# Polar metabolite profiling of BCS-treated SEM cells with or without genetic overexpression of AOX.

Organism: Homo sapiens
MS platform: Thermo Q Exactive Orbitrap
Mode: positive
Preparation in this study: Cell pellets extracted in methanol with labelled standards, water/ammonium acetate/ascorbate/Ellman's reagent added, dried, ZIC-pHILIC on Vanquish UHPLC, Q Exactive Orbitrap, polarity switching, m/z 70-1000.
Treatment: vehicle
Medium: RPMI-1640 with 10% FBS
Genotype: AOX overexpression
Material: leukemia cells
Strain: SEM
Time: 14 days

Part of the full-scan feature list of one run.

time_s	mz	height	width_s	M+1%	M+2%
596	340.987	7.4e4	10	-	-
596	563.118	7.3e4	12	-	-
596	126.265	6.8e4	10	-	-
596	115.050	6.2e4	88	-	-
596	379.105	5.7e4	10	-	-
596	252.188	5.4e4	87	-	-
596	126.127	4.5e4	12	-	-
597	306.074	4.4e5	10	-	-
597	321.052	2.9e5	13	23	-
597	530.053	1.7e5	13	-	-
597	716.150	1.6e5	10	-	-
597	190.107	1.3e5	217	-	-
597	272.999	1.2e5	9	-	-
597	309.078	9.7e4	7	-	-
597	329.060	8.4e4	33	-	-
597	431.381	5.6e4	102	-	-
597	120.044	4.9e4	9	-	-
597	199.133	4.9e4	19	-	-
597	155.129	4.7e4	21	-	-
599	84.044	2.2e5	30	-	-
599	172.116	8.4e4	122	-	-
599	341.026	6.9e4	26	-	-
599	96.044	6.7e4	53	-	-
599	478.097	5.7e4	9	-	-
599	442.035	5.5e4	7	-	-
599	156.101	5.4e4	15	-	-
599	686.192	4.8e4	24	-	-
599	403.302	4.2e4	12	-	-
600	475.093	3.7e5	13	20	-
600	491.088	1.4e5	12	-	-
600	213.159	1.2e5	609	-	-
600	271.103	1.1e5	12	-	-
600	378.066	1.1e5	12	-	-
600	196.060	9.7e4	9	-	-
600	183.101	8.4e4	476	-	-
600	221.138	8.2e4	208	-	-
600	222.112	8.1e4	111	-	-
600	172.096	6.7e4	412	-	-
600	114.066	6.4e4	12	-	-
600	708.504	5.4e4	139	-	-
600	368.262	5.3e4	7	-	-
600	549.033	4.2e4	7	-	-
600	112.075	4.1e4	13	-	-
600	127.111	4.0e4	15	-	-
600	129.066	3.8e4	16	-	-
602	448.045	1.2e5	12	-	-
602	195.003	1.2e5	12	-	-
602	310.111	7.7e4	10	-	-
602	87.044	6.1e4	105	-	-
602	293.174	5.9e4	85	-	-
602	106.050	5.5e4	32	-	-
602	171.076	5.5e4	30	-	-
602	177.112	5.3e4	33	-	-
602	158.117	5.1e4	456	-	-
602	154.086	5.0e4	9	-	-
603	128.143	3.4e5	204	13	-
603	253.104	1.6e5	111	-	-
603	247.092	1.0e5	10	-	-
603	214.071	8.7e4	21	-	-
603	280.102	7.3e4	10	-	-
603	127.075	5.3e4	19	-	-
603	685.195	5.2e4	24	-	-
603	173.164	4.5e4	38	-	-
603	159.112	4.4e4	94	-	-
603	127.061	4.2e4	10	-	-
603	162.112	4.1e4	26	-	-
605	489.113	2.3e5	9	-	-
605	303.081	1.3e5	13	-	-
605	759.212	6.9e4	24	-	-
605	263.086	6.5e4	16	-	-
605	249.184	6.1e4	474	-	-
605	256.029	6.1e4	18	-	-
605	72.044	5.6e4	26	-	-
605	170.092	5.4e4	30	-	-
605	131.034	5.2e4	21	-	-
605	106.086	5.1e4	44	-	-
605	253.066	5.1e4	14	-	-
605	294.226	5.0e4	9	-	-
605	178.107	4.6e4	12	-	-
605	308.278	4.4e4	9	-	-
606	120.065	4.2e5	16	-	-
606	205.081	3.7e5	10	-	-
606	232.081	3.1e5	20	-	-
606	450.017	3.0e5	18	-	-
606	320.059	2.8e5	15	-	-
606	167.106	1.1e5	485	-	-
606	611.095	1.0e5	14	-	-
606	459.027	7.9e4	7	-	-
606	680.471	5.7e4	35	-	-
606	152.070	4.9e4	111	-	-
606	219.174	4.7e4	29	-	-
606	209.076	4.3e4	23	-	-
608	320.107	3.2e5	12	-	-
608	459.068	2.1e5	21	25	-
608	212.043	1.3e5	11	-	-
608	337.029	9.3e4	17	-	-
608	206.065	7.3e4	44	-	-
608	436.064	6.0e4	15	-	-
608	642.027	5.4e4	10	-	-
608	308.089	3.9e4	26	-	-
